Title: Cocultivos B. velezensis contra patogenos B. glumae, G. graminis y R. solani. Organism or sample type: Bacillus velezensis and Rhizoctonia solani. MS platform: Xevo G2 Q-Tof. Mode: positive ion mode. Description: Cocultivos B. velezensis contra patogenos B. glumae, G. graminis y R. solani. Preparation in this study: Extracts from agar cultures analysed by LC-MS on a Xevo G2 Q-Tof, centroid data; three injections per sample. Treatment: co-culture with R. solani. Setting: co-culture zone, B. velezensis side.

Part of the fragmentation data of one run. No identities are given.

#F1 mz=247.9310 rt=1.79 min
ProductMz,Rel. Int.
71.9284,8
83.0665,8
120.9551,19
124.0915,18
132.9101,37
149.9104,100
150.9148,11
167.9209,22
168.9346,8
204.0885,8

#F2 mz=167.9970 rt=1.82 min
ProductMz,Rel. Int.
65.0447,7
66.0474,10
90.0343,8
92.0535,30
108.0036,20
109.0121,43
124.0243,24
135.0170,100
136.0225,51
137.0303,15

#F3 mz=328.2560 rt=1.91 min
ProductMz,Rel. Int.
88.0264,2
88.0413,4
106.0534,5
121.1025,2
209.8791,100
210.8823,10
211.8807,5
212.0313,6
227.8885,31
246.8995,2

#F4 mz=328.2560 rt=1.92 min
ProductMz,Rel. Int.
77.0414,3
79.0554,4
106.0536,6
192.8740,5
209.8778,100
210.8747,5
211.8705,13
227.8889,36
228.8910,5
245.9009,11

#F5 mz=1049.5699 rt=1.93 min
ProductMz,Rel. Int.
136.0800,49
212.2407,100
337.2724,30
351.2650,37
365.1492,25
368.3033,32
469.3448,33
520.3590,25
986.5613,30
996.5214,27

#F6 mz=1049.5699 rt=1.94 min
ProductMz,Rel. Int.
136.0795,23
199.0714,27
212.2427,100
278.1174,31
313.2859,32
365.2826,34
424.3341,30
469.3423,42
486.1580,30
685.4589,25

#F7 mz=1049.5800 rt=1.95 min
ProductMz,Rel. Int.
212.2407,100
271.2856,29
278.1181,33
351.2696,32
368.2942,29
521.3557,32
727.6221,40
845.4490,37
849.4570,43
1032.5270,30

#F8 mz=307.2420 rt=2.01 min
ProductMz,Rel. Int.
115.0586,2
160.0682,2
207.8845,4
209.8785,100
210.8817,18
227.8879,27
227.9623,2
228.8925,5
245.8897,3
250.9100,2

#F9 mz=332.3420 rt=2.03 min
ProductMz,Rel. Int.
91.0559,100
92.0605,8
95.0885,6
129.0731,3
141.0646,3
156.0953,4
240.2692,14
258.8966,5
276.9026,16
278.8880,3

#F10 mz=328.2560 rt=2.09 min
ProductMz,Rel. Int.
60.0463,6
81.0730,14
83.0889,7
88.0423,10
106.0534,17
192.8699,7
209.8791,100
210.8789,8
211.8743,13
227.8917,25

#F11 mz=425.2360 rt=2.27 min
ProductMz,Rel. Int.
81.0745,11
134.0319,11
143.0928,11
149.0641,28
259.0991,34
259.1379,11
269.1576,12
349.9539,16
407.2177,12
425.2413,100

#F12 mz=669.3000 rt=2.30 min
ProductMz,Rel. Int.
105.0745,7
145.1004,8
285.0594,7
301.0588,100
302.0658,9
303.0775,80
389.2027,11
389.2304,11
391.2341,45
556.2953,8

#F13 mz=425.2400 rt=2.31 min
ProductMz,Rel. Int.
145.0662,17
233.1960,7
259.1008,76
278.1370,14
308.1743,7
330.8029,10
357.1220,10
363.2356,23
407.2249,18
425.2367,100

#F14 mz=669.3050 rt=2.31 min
ProductMz,Rel. Int.
285.0670,13
301.0592,100
303.0798,55
304.0801,23
389.2181,13
390.2170,45
391.2308,60
441.2613,14
479.2265,21
669.2953,47

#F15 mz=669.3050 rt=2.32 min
ProductMz,Rel. Int.
213.0993,11
285.0640,14
301.0748,8
303.0753,100
389.2121,24
391.2219,43
392.2376,10
436.1386,11
498.1682,6
669.2966,34

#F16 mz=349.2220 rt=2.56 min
ProductMz,Rel. Int.
91.0557,72
128.0676,52
129.0716,90
141.0747,37
143.0875,39
155.0886,100
167.0885,50
169.1066,56
181.1074,52
195.1204,63

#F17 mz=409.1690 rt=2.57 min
ProductMz,Rel. Int.
159.1226,5
179.1290,7
205.1101,6
246.9946,4
250.2607,8
252.9541,4
258.0815,4
289.1155,9
307.0520,5
409.1722,100

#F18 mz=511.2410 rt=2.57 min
ProductMz,Rel. Int.
91.0555,6
93.0751,3
129.0744,3
181.1037,4
213.0971,4
241.0893,3
363.2017,12
388.0661,4
407.2265,100
408.2302,22

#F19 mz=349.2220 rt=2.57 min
ProductMz,Rel. Int.
128.0659,54
129.0737,62
141.0750,50
142.0793,62
153.0733,56
155.0886,100
167.0907,76
179.0931,53
181.1050,67
219.1177,57

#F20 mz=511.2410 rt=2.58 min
ProductMz,Rel. Int.
79.0570,3
91.0573,3
117.0731,3
155.0895,3
217.1275,6
241.0889,4
363.1990,12
364.2013,3
407.2278,100
408.2293,18

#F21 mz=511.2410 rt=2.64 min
ProductMz,Rel. Int.
115.0570,9
156.0979,6
181.1087,6
213.0910,9
243.1155,7
322.8141,6
363.1976,21
371.9683,7
407.2292,100
408.2407,32

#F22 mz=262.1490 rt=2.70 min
ProductMz,Rel. Int.
146.1006,5
186.0953,12
187.1039,17
203.1358,15
206.0831,7
232.1014,13
246.1180,100
247.1240,36
248.1303,5
262.1509,24

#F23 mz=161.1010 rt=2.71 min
ProductMz,Rel. Int.
77.0423,34
91.0565,46
103.0583,33
105.0732,61
115.0576,38
121.0678,39
127.0568,33
131.0529,100
145.0676,54
146.0772,40

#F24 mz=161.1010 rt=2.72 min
ProductMz,Rel. Int.
91.0573,40
103.0572,52
105.0734,53
115.0576,35
121.0691,44
127.0574,29
128.0654,30
131.0527,100
145.0673,59
146.0755,38

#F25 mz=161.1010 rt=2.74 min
ProductMz,Rel. Int.
91.0579,42
103.0573,58
105.0726,58
115.0574,49
121.0684,53
127.0577,38
128.0646,40
131.0525,100
145.0692,56
146.0748,45

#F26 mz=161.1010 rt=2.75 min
ProductMz,Rel. Int.
77.0424,42
91.0575,52
103.0583,45
105.0731,60
115.0581,34
121.0684,55
127.0578,38
131.0524,100
145.0690,52
146.0762,39

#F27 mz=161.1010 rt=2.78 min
ProductMz,Rel. Int.
77.0425,26
91.0575,31
103.0571,47
105.0730,60
115.0569,39
121.0680,54
128.0649,35
131.0526,100
145.0684,52
146.0761,34

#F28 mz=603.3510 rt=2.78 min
ProductMz,Rel. Int.
204.1076,12
288.1626,30
330.1742,17
336.0352,8
380.2258,100
381.2270,29
489.2732,11
511.2829,19
585.3245,10
603.3516,28

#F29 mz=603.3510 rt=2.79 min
ProductMz,Rel. Int.
204.1054,15
288.1629,51
289.1674,8
330.1723,21
380.2268,100
381.2284,33
382.2219,8
511.2881,20
585.3313,9
603.3530,36

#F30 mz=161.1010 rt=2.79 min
ProductMz,Rel. Int.
77.0420,46
91.0583,36
103.0567,37
105.0734,49
115.0566,31
121.0685,47
127.0553,32
131.0519,100
145.0679,60
146.0757,49

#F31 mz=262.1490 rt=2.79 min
ProductMz,Rel. Int.
173.0878,6
186.0955,15
187.1032,16
203.1359,15
232.1019,19
246.1175,100
247.1239,37
248.1160,5
248.1332,4
262.1492,33

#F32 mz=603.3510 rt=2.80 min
ProductMz,Rel. Int.
204.1060,9
288.1640,40
289.1574,9
330.1781,17
378.2487,10
380.2266,100
381.2268,20
494.2462,8
511.2906,15
603.3547,26

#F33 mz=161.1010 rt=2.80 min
ProductMz,Rel. Int.
77.0426,33
91.0602,40
103.0571,45
105.0727,42
121.0680,55
127.0591,39
128.0652,45
131.0534,100
145.0699,78
146.0766,39

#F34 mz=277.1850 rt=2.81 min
ProductMz,Rel. Int.
107.0496,23
132.9061,100
133.9156,60
149.9107,98
150.9189,37
163.0813,20
168.9258,18
179.1116,80
180.1145,29
235.1760,84

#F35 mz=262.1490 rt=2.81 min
ProductMz,Rel. Int.
115.0467,8
131.0759,9
132.9083,6
186.0973,13
187.1064,16
203.1236,11
232.1009,19
246.1199,100
247.1232,32
262.1506,18

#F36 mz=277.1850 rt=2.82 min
ProductMz,Rel. Int.
132.9091,40
133.9167,75
149.9089,64
150.9165,47
151.9270,31
167.9250,22
168.9296,26
179.1123,79
217.1614,20
235.1757,100

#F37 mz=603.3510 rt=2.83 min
ProductMz,Rel. Int.
288.1625,37
330.1699,8
363.1805,6
380.2234,100
381.2261,28
511.2807,13
541.3332,7
585.3345,10
586.3392,5
603.3446,23

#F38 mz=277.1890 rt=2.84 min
ProductMz,Rel. Int.
132.9075,84
133.9146,100
149.9109,25
150.9179,32
151.9276,41
167.9213,26
168.9261,24
177.9059,20
179.1103,25
235.1773,21

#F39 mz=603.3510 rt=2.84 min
ProductMz,Rel. Int.
204.1036,13
285.1770,9
288.1635,38
330.1746,21
365.2079,10
380.2224,100
381.2272,9
382.2233,15
511.2983,9
603.3522,17

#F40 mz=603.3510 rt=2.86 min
ProductMz,Rel. Int.
151.0579,9
204.0972,26
222.9743,17
288.1669,17
330.1768,12
380.2237,100
397.2674,11
512.2769,18
585.3372,9
603.3484,9

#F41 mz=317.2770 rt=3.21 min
ProductMz,Rel. Int.
79.0568,13
80.0603,9
81.0702,7
81.0764,15
90.0478,7
95.0895,100
104.0701,12
109.1047,34
241.1534,12
258.9052,7

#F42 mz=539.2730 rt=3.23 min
ProductMz,Rel. Int.
116.0613,3
117.0752,4
129.0720,4
155.0386,6
389.2098,3
389.2299,4
407.2253,100
408.2281,19
409.2282,17
410.2409,5

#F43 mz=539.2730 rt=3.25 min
ProductMz,Rel. Int.
117.0688,5
155.0324,8
171.1055,5
213.0890,10
258.0520,4
280.1272,4
346.1806,4
407.2295,100
408.2264,53
510.8144,10

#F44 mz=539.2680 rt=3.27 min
ProductMz,Rel. Int.
145.0275,5
181.0997,6
183.0884,4
223.1601,5
241.0927,10
261.0981,6
330.0112,4
407.2303,100
408.2272,16
438.0725,7

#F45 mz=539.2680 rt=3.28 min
ProductMz,Rel. Int.
128.0629,9
131.0872,13
133.0728,4
155.0385,10
171.1257,14
193.1086,8
217.1178,5
407.2280,100
408.2390,9
462.7932,10

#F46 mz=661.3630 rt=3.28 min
ProductMz,Rel. Int.
112.0550,1
142.0586,1
171.0676,1
199.1005,1
200.1064,1
331.1801,1
501.3130,2
661.3668,100

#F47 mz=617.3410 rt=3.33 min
ProductMz,Rel. Int.
111.0483,1
155.0710,2
156.0832,2
199.0981,2
199.9727,1
287.1581,2
375.2161,1
437.2121,2
467.2350,1
617.3409,100

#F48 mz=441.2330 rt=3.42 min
ProductMz,Rel. Int.
98.0290,16
111.0398,18
135.1207,8
347.8149,9
348.8423,7
350.8368,17
357.2521,6
365.8430,8
381.7075,12
441.2298,100

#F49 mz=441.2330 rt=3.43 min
ProductMz,Rel. Int.
97.1083,9
98.0377,10
123.1172,5
127.0420,22
142.0851,9
215.0923,8
268.2712,16
304.1325,6
347.8260,7
441.2293,100

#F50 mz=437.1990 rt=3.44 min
ProductMz,Rel. Int.
116.0519,2
121.0665,10
165.1009,3
210.8821,3
254.1029,8
281.1520,2
288.9088,2
289.9254,3
303.1416,2
437.1957,100

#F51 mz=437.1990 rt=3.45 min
ProductMz,Rel. Int.
84.9597,5
105.0719,6
116.0556,6
177.1415,3
262.9826,5
286.8904,4
303.1191,7
320.3119,11
378.1002,7
437.2002,100

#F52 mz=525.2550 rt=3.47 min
ProductMz,Rel. Int.
157.1114,4
173.1057,4
217.1262,6
241.0878,5
327.3266,4
363.1935,16
407.2264,100
408.2272,13
409.2444,4
484.2702,4

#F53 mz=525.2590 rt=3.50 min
ProductMz,Rel. Int.
114.0556,9
141.0238,6
150.0048,8
296.1740,13
326.8097,7
341.2217,8
364.2035,7
407.2177,100
408.2296,49
456.8131,9

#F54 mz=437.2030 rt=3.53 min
ProductMz,Rel. Int.
169.0375,3
172.0729,3
230.1297,3
232.8974,2
303.1201,12
396.8447,5
397.8459,3
401.0395,4
432.8028,3
437.1986,100

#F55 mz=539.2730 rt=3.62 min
ProductMz,Rel. Int.
131.0895,2
155.0356,2
213.0940,3
217.1246,2
241.0914,2
363.1977,11
364.2060,4
407.2246,100
408.2283,24
409.2384,2

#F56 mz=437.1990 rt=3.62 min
ProductMz,Rel. Int.
72.0492,8
91.0566,6
95.0907,5
105.0697,7
116.0546,12
161.0926,6
169.0573,15
194.1243,5
303.1309,15
437.1999,100

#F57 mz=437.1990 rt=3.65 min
ProductMz,Rel. Int.
119.0897,7
158.1114,2
161.1042,3
228.8866,2
238.1294,2
258.9023,2
278.8840,2
303.1280,18
394.2417,3
437.2011,100

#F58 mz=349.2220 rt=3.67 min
ProductMz,Rel. Int.
128.0665,51
129.0740,81
141.0740,57
155.0904,53
157.1053,41
165.0704,42
167.0919,100
169.1058,55
181.1055,54
193.1071,44

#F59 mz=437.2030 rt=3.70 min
ProductMz,Rel. Int.
91.0603,2
103.9571,3
118.0514,3
250.8083,2
253.0905,2
286.1067,2
287.9122,2
303.1288,13
404.1610,2
437.1973,100

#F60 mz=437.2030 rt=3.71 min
ProductMz,Rel. Int.
109.1071,7
149.0589,10
159.0882,9
164.8829,5
169.0532,9
207.1217,6
259.1460,5
303.1353,18
310.3000,11
437.2000,100
